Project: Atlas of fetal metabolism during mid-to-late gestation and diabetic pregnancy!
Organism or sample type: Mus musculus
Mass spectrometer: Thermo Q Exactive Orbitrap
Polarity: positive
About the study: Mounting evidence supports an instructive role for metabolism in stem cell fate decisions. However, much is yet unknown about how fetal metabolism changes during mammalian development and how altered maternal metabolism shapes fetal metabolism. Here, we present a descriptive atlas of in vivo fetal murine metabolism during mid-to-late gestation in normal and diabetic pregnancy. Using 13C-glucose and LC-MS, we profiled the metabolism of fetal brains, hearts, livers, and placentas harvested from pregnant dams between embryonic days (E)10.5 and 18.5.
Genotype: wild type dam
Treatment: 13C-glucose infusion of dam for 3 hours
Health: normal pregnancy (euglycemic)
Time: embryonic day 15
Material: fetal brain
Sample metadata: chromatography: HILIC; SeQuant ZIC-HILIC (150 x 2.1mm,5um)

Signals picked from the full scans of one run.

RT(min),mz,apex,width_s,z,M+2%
6.00,350.1004,1.1e5,22,-,-
6.00,387.1411,1.1e5,19,-,-
6.00,147.0436,1.1e5,25,-,-
6.00,219.1331,1.1e5,34,-,-
6.00,254.1228,1.0e5,19,-,-
6.00,119.0489,9.7e4,19,-,-
6.00,235.1464,9.5e4,19,-,-
6.00,226.0442,9.5e4,22,-,-
6.00,253.1151,8.6e4,22,-,-
6.00,371.1114,8.5e4,25,-,-
6.00,204.0625,7.8e4,19,-,-
6.00,498.2783,7.3e4,28,-,-
6.00,279.0998,5.3e4,22,-,-
6.00,337.1591,4.9e4,22,-,-
6.00,372.0822,4.8e4,19,-,-
6.00,220.0364,3.9e4,19,-,-
6.00,166.1069,2.6e4,63,-,-
6.00,70.0721,2.5e4,25,-,-
6.05,158.0919,2.2e5,25,-,-
6.05,188.0344,1.1e5,19,-,-
6.05,369.2114,7.6e4,25,-,-
6.05,174.1484,6.0e4,22,-,-
6.05,261.1433,5.4e4,13,-,-
6.05,152.0703,4.3e4,19,-,-
6.05,445.1628,3.2e4,41,-,-
6.10,225.0861,5.2e4,22,-,-
6.15,286.1750,1.1e5,37,-,-
6.15,284.0975,5.1e4,31,-,-
6.15,168.0486,4.6e4,15,-,-
6.20,160.1466,8.2e4,22,-,-
6.20,116.0967,7.7e4,18,-,-
6.20,160.1168,7.4e4,22,-,-
6.20,420.3169,5.6e4,84,-,-
6.20,102.0914,5.2e4,50,-,-
6.20,393.1668,4.4e4,25,-,-
6.25,161.1299,1.7e5,25,-,-
6.25,160.1050,1.2e5,19,-,-
6.25,160.1210,1.1e5,25,-,-
6.25,160.1623,8.6e4,19,-,-
6.25,349.2066,7.5e4,16,-,-
6.25,123.0402,5.6e4,144,-,-
6.25,407.1089,5.6e4,22,-,-
6.25,175.0572,4.4e4,22,-,-
6.25,364.1155,3.8e4,19,-,-
6.25,237.1953,3.3e4,69,-,-
6.30,213.0628,1.3e5,22,-,-
6.30,176.1041,7.3e4,22,-,-
6.30,136.0613,6.3e4,38,-,-
6.30,247.1281,6.0e4,25,-,-
6.30,270.1186,4.8e4,16,-,-
6.30,213.0153,4.7e4,22,-,-
6.36,160.1573,2.1e5,19,1,-
6.36,596.2142,1.6e5,22,-,-
6.36,183.0427,1.0e5,29,-,-
6.36,160.1596,8.2e4,13,-,-
6.36,175.0809,7.5e4,16,-,-
6.36,230.0416,7.4e4,19,-,-
6.36,163.1698,7.2e4,22,-,-
6.36,313.1743,5.4e4,41,-,-
6.36,279.1174,4.9e4,22,-,-
6.36,175.1693,4.9e4,19,-,-
6.36,276.1947,4.5e4,53,-,-
6.36,145.0968,2.8e4,26,-,-
6.41,269.0384,1.6e5,19,-,-
6.41,144.1013,8.2e4,25,-,-
6.41,234.1326,5.3e4,41,-,-
6.41,112.0756,4.8e4,19,-,-
6.41,291.0202,3.6e4,13,-,-
6.41,106.0863,3.5e4,41,-,-
6.41,334.1382,3.5e4,16,-,-
6.41,104.0989,3.4e4,26,-,-
6.46,162.0995,2.4e5,28,-,-
6.46,262.1275,7.7e4,19,-,-
6.46,185.0552,5.5e4,13,-,-
6.46,150.0755,5.0e4,38,-,-
6.46,208.0445,3.3e4,29,-,-
6.46,129.0656,3.1e4,26,-,-
6.46,401.2461,2.3e4,38,-,-
6.52,180.0861,1.6e5,19,-,-
6.52,203.0519,1.4e5,16,1,15
6.52,252.1432,7.4e4,50,-,-
6.52,342.2008,7.3e4,26,-,-
6.52,330.1282,5.8e4,19,-,-
6.52,139.0174,5.7e4,125,-,-
6.52,228.1069,5.2e4,41,-,-
6.52,162.0760,5.1e4,41,-,-
6.52,168.0760,4.9e4,19,-,-
6.52,413.0957,4.8e4,19,-,-
6.52,276.1544,3.5e4,19,-,-
6.52,260.0731,3.4e4,19,-,-
6.52,236.1119,2.3e4,28,-,-
6.52,190.1180,1.9e4,16,-,-
6.52,97.9915,1.8e4,32,-,-
6.52,168.0651,1.6e4,19,-,-
6.57,192.0496,2.0e5,29,-,-
6.57,344.0874,1.3e5,29,1,-
6.57,225.0708,1.2e5,23,-,-
6.57,202.0705,1.0e5,29,-,-
6.57,210.0603,6.6e4,19,-,-
6.57,248.1118,6.4e4,23,-,-
6.57,190.0815,5.8e4,19,-,-
6.57,240.1415,5.4e4,47,-,-
6.57,198.0966,5.2e4,13,-,-
6.57,203.0737,4.8e4,19,-,-
6.57,156.1016,4.5e4,19,-,-
6.57,158.0809,4.2e4,44,-,-
6.57,257.1483,3.9e4,35,-,-
6.57,164.0662,3.9e4,63,-,-
6.57,351.1568,3.8e4,16,-,-
6.57,220.0631,3.5e4,19,-,-
6.57,172.0959,3.2e4,38,-,-
6.57,204.0771,3.2e4,26,-,-
6.57,141.1130,2.1e4,28,-,-
6.57,210.0964,1.8e4,16,-,-
6.63,440.2039,1.1e5,66,-,-
6.63,120.0772,8.2e4,22,-,-
6.63,332.0738,7.3e4,16,-,-
6.63,200.1122,5.0e4,28,-,-
6.63,212.1354,4.8e4,32,-,-
6.63,423.1810,3.5e4,32,-,-
6.63,163.1323,3.4e4,38,-,-
6.63,104.0429,3.2e4,29,-,-
6.63,188.1277,2.6e4,28,-,-
6.63,100.0758,2.6e4,32,-,-
6.63,244.1170,2.1e4,28,-,-
6.63,184.0892,1.9e4,19,-,-
6.63,274.1749,1.9e4,13,-,-
6.68,120.0993,1.6e5,13,1,-
6.68,282.1173,1.1e5,26,1,-
6.68,204.0972,1.1e5,28,-,-
6.68,252.1067,1.0e5,22,-,-
6.68,350.1002,7.6e4,19,-,-
6.68,277.0883,5.3e4,22,-,-
6.68,304.0990,5.2e4,19,-,-
6.68,372.0821,4.6e4,19,-,-
6.68,244.0476,4.3e4,22,-,-
6.68,209.0679,4.3e4,72,-,-
6.68,255.1169,4.1e4,22,-,-
6.68,221.0415,3.9e4,19,-,-
6.68,345.1674,3.9e4,22,-,-
6.68,253.1103,3.8e4,16,-,-
6.68,288.1372,3.6e4,22,-,-
6.68,254.1135,3.3e4,16,-,-
6.68,170.1166,3.1e4,25,-,-
6.68,280.1087,2.5e4,16,-,-
6.68,301.1413,2.4e4,22,-,-
6.68,175.0709,2.2e4,19,-,-
6.68,83.0607,1.7e4,22,-,-
6.74,212.0139,2.1e5,22,-,-
6.74,212.0858,1.9e5,34,-,-
6.74,211.0877,1.5e5,19,-,-
6.74,176.1276,1.5e5,22,-,-
6.74,164.0288,1.3e5,19,-,-
6.74,314.0834,1.2e5,19,-,-
6.74,384.1481,1.1e5,28,-,-
6.74,274.0905,1.1e5,22,1,-
6.74,193.0941,1.1e5,22,-,-
6.74,292.1015,7.4e4,22,-,-
6.74,411.1593,6.0e4,16,-,-
6.74,260.1707,5.6e4,22,-,-
6.74,219.0967,5.1e4,28,-,-
6.74,155.0422,4.6e4,19,-,-
6.74,189.1058,4.1e4,25,-,-
6.74,212.0538,4.1e4,25,-,-
6.74,212.0732,3.9e4,32,-,-
6.74,422.1039,3.9e4,19,-,-
6.74,228.1222,3.8e4,35,-,-
6.74,208.0776,3.7e4,19,-,-
6.74,401.1750,3.5e4,22,-,-
6.74,212.0775,3.5e4,31,-,-
6.74,374.1640,3.1e4,13,-,-
6.74,171.0890,3.0e4,32,-,-
6.74,230.0263,3.0e4,26,-,-
6.74,327.1021,2.8e4,19,-,-
6.74,142.0859,2.8e4,32,-,-
6.74,429.1569,2.8e4,13,-,-
6.74,330.0571,2.5e4,16,-,-
6.74,265.0843,2.3e4,15,-,-
6.74,733.5527,1.9e4,22,-,-
6.74,171.1371,1.9e4,25,-,-
6.74,261.1545,1.7e4,16,-,-
6.74,359.1824,1.6e4,13,-,-
6.74,118.0525,1.6e4,32,-,-
6.74,382.1199,1.6e4,16,-,-
6.74,118.0727,1.6e4,25,-,-
6.79,205.1176,2.2e5,19,-,-
6.79,120.0829,1.8e5,21,-,-
6.79,332.0938,1.7e5,19,-,-
6.79,133.0603,1.6e5,19,-,-
6.79,120.0460,1.4e5,13,-,-
6.79,198.0422,1.2e5,19,-,-
6.79,174.0756,1.2e5,22,-,-
6.79,429.1694,1.1e5,15,1,-
6.79,503.2063,1.1e5,19,1,-
6.79,239.1227,8.3e4,15,-,-
6.79,312.1152,8.2e4,13,1,-
6.79,380.1496,7.2e4,13,-,-
6.79,302.1431,7.2e4,15,-,-
6.79,146.1647,6.7e4,75,-,-
6.79,213.0841,5.8e4,16,-,-
6.79,236.0724,5.4e4,22,-,-
6.79,396.1271,5.4e4,13,-,-
6.79,234.0661,5.2e4,13,-,-
6.79,232.0421,5.2e4,26,-,-
6.79,176.0911,4.8e4,35,-,-
6.79,346.1229,4.8e4,25,-,-
6.79,102.0279,4.8e4,15,-,-
6.79,187.1070,4.6e4,22,-,-
6.79,502.2738,3.7e4,19,-,-
6.79,102.0823,3.6e4,15,-,-
6.79,760.5798,3.0e4,28,-,-
6.79,266.0293,2.8e4,13,-,-
6.79,382.1986,2.8e4,28,-,-
6.79,402.1885,2.3e4,13,-,-
6.79,190.0492,2.1e4,25,-,-
6.79,200.1023,2.0e4,13,-,-
6.79,89.1076,1.8e4,19,-,-
6.79,186.1231,1.8e4,16,-,-
6.84,189.0863,2.1e5,22,1,12
6.84,358.1956,1.8e5,22,1,-
6.84,233.0622,1.6e5,19,-,-
6.84,124.0867,1.4e5,40,-,-
6.84,213.0936,1.4e5,38,-,-
6.84,212.1027,1.3e5,28,-,-
6.84,302.1333,1.0e5,19,-,-
6.84,84.0448,9.2e4,19,-,-
6.84,181.0326,7.8e4,15,-,-
6.84,212.1079,6.7e4,32,-,-
6.84,173.0915,6.3e4,25,-,-
6.84,212.0505,4.9e4,32,-,-
6.84,441.1532,3.9e4,19,-,-
6.84,208.0631,3.7e4,19,-,-
6.84,487.2775,3.2e4,15,-,-
6.84,250.0845,3.1e4,15,-,-
6.84,330.1379,3.0e4,18,-,-
6.84,432.2347,2.8e4,35,-,-
6.84,191.1096,2.4e4,38,-,-
6.84,240.0893,2.3e4,13,-,-
6.84,139.0497,1.7e4,22,-,-
6.89,212.1778,1.7e5,34,-,-
6.89,212.1252,1.6e5,18,-,-
6.89,120.0594,1.5e5,21,-,-
6.89,272.1422,1.1e5,12,-,-
6.89,401.2127,1.1e5,21,-,-
6.89,279.0464,1.0e5,12,-,-
6.89,120.0583,1.0e5,22,-,-
6.89,383.0848,9.0e4,18,-,-
6.89,267.1254,8.9e4,15,-,-
6.89,268.1290,7.5e4,12,-,-
6.89,148.0598,7.3e4,25,-,-
6.89,308.0898,6.5e4,47,-,-
6.89,231.0967,5.3e4,22,-,-
6.89,245.1122,4.2e4,35,-,-
6.89,102.0439,4.1e4,19,-,-
6.89,269.1320,3.8e4,12,-,-
6.89,373.2065,3.5e4,15,-,-
6.89,168.0683,3.2e4,32,-,-
6.89,311.1070,3.2e4,38,-,-
6.89,268.0837,2.6e4,15,-,-
6.89,177.0686,2.5e4,15,-,-
6.89,131.1064,2.4e4,28,-,-
6.94,773.0741,1.7e5,12,-,-
6.94,523.0460,1.7e5,9,-,-
6.94,309.1277,7.9e4,15,-,-
6.94,212.1108,4.0e4,31,-,-
6.94,135.1012,2.6e4,38,-,-
6.99,247.1390,2.1e5,18,1,-
6.99,745.1357,2.0e5,9,-,-
6.99,620.1216,1.9e5,15,-,-
6.99,219.1331,1.8e5,18,-,-
6.99,280.0906,1.7e5,15,-,-
6.99,188.1023,1.5e5,18,-,-
6.99,385.1521,1.4e5,12,-,-
6.99,223.0804,1.1e5,21,-,-
6.99,328.1127,8.6e4,12,-,-
6.99,233.1122,8.3e4,21,-,-
6.99,250.1492,6.4e4,12,-,-
6.99,123.0550,3.8e4,38,-,-
6.99,240.1067,3.5e4,15,-,-
7.04,184.0726,2.4e5,18,-,-
7.04,258.0823,1.8e5,12,-,-
7.04,258.1313,1.5e5,12,-,-
7.04,212.0580,9.5e4,25,-,-
7.09,283.1088,2.1e5,18,-,-
7.09,104.1071,1.8e5,18,-,-
7.09,261.6039,1.6e5,12,-,-
7.09,98.9833,1.2e5,12,-,-
7.09,86.0955,1.1e5,14,-,-
7.09,143.0661,7.6e4,9,-,-
7.09,114.0549,7.2e4,12,-,-
7.14,252.0337,1.8e5,15,-,-
7.14,876.1058,1.7e5,14,-,-
7.14,633.1514,1.5e5,15,-,-
7.14,398.0317,1.4e5,27,-,-
7.14,395.0715,1.2e5,18,-,-
7.19,751.0910,1.9e5,12,-,-
7.19,508.1371,1.6e5,15,-,-
7.19,301.1259,1.6e5,12,-,-
7.23,91.2857,1.5e5,24,-,-
7.28,263.1903,1.8e5,21,-,-
7.28,325.1528,1.4e5,29,-,-
7.28,647.1321,1.1e5,15,-,-
7.28,115.0499,7.7e4,27,-,-
7.33,126.0387,1.9e5,35,-,-
7.33,90.0778,8.9e4,27,-,-
7.39,263.2593,2.0e5,15,-,-
7.39,344.1666,1.2e5,32,-,-
7.44,123.0553,2.4e5,27,-,-
7.44,361.1637,1.9e5,21,-,-
7.44,367.1483,1.3e5,15,-,-
7.49,129.0656,2.2e5,27,-,-
7.49,84.0445,2.1e5,21,-,-
7.49,249.1548,1.6e5,27,-,-
7.49,73.7899,1.1e5,21,-,-
7.53,152.0925,1.7e5,14,-,-
7.58,101.0710,1.8e5,27,-,-
7.63,110.0713,2.1e5,17,-,-
7.63,358.1626,1.8e5,12,-,-
7.63,308.1497,1.0e5,14,-,-
7.63,308.0334,9.1e4,17,-,-
7.63,768.1181,8.0e4,12,-,-
7.68,615.1727,2.2e5,12,-,-
7.68,519.1763,1.1e5,12,-,-
7.68,266.1223,1.0e5,14,-,-
7.73,616.1703,1.7e5,12,-,-
7.73,104.0810,1.6e5,18,-,-
7.73,148.0393,1.6e5,33,-,-
7.73,523.1454,1.4e5,12,-,-
7.73,309.1279,1.3e5,17,-,-
7.73,227.1129,1.0e5,12,-,-
7.78,153.0764,1.7e5,12,-,-
7.78,294.0934,1.5e5,20,-,-
7.78,330.1410,7.5e4,12,-,-
7.82,198.0519,1.4e5,21,-,-
7.82,513.1364,1.4e5,27,-,-
7.82,86.0959,1.3e5,15,-,-
7.82,105.0859,9.7e4,21,-,-
7.82,106.0885,7.6e4,27,-,-
7.82,149.0445,7.5e4,15,-,-
7.87,148.0416,2.0e5,21,-,-
7.87,148.1089,1.9e5,18,-,-
7.87,287.1355,1.8e5,21,-,-
7.87,367.0624,1.8e5,24,-,-
7.87,367.3283,1.7e5,21,-,-
7.87,105.0628,8.4e4,15,-,-
7.87,71.0724,8.0e4,12,-,-
7.87,104.1067,5.9e4,30,-,-
7.87,674.2197,5.9e4,18,-,-
7.92,105.0677,2.1e5,15,-,-
7.92,104.0749,2.1e5,21,-,-
7.92,156.0413,1.4e5,24,-,-
7.92,104.0562,1.3e5,24,-,-
7.92,104.0784,1.2e5,21,-,-
7.92,103.0584,1.1e5,18,-,-
7.92,149.0152,1.1e5,24,-,-
7.92,104.0850,1.0e5,27,-,-
7.92,91.7836,9.5e4,18,-,-
7.92,150.0181,8.9e4,18,-,-
7.92,425.0420,8.7e4,21,-,-
7.92,87.0458,8.5e4,21,-,-
7.92,98.9815,8.1e4,27,-,-
7.92,104.0770,6.7e4,18,-,-
7.92,128.0702,5.8e4,27,-,-
7.97,339.1412,2.1e5,33,-,-
7.97,317.1637,1.8e5,36,-,-
7.97,339.1063,1.6e5,24,-,-
7.97,353.1070,1.1e5,24,-,-
7.97,367.0553,9.6e4,18,-,-
7.97,80.9731,8.3e4,24,-,-
7.97,421.1094,8.2e4,24,-,-
7.97,150.0475,7.7e4,21,-,-
7.97,98.9821,5.5e4,36,-,-
8.03,336.1387,1.5e5,22,-,-
8.03,86.0961,1.4e5,19,-,-
8.08,582.2087,2.2e5,15,-,-
8.08,222.0283,1.2e5,33,-,-
8.08,384.1129,7.4e4,18,-,-
8.08,274.0674,5.0e4,12,-,-
8.13,428.1772,1.9e5,18,-,-
8.13,144.0651,1.6e5,28,-,-
8.13,116.0342,1.3e5,21,-,-
8.13,301.1257,1.0e5,15,-,-
8.13,359.1199,9.7e4,15,-,-
8.13,185.0471,9.3e4,36,-,-
8.13,164.0911,9.2e4,18,-,-
8.13,351.1084,6.3e4,12,-,-
8.13,113.0709,6.1e4,21,-,-
8.18,198.0364,2.3e5,21,-,-
8.18,137.0544,1.7e5,21,-,-
8.18,88.0396,1.3e5,21,-,-
8.18,279.1176,1.2e5,19,-,-
8.18,198.0840,8.7e4,15,-,-
8.18,102.1279,7.7e4,21,-,-
8.18,119.0895,6.5e4,656,-,-
8.18,177.0518,4.1e4,12,-,-
8.18,381.0775,3.4e4,15,-,-
8.18,342.2007,2.7e4,15,-,-
8.23,246.0785,1.6e5,37,-,-
8.23,176.0798,9.0e4,21,-,-
8.23,275.0515,7.3e4,15,-,-
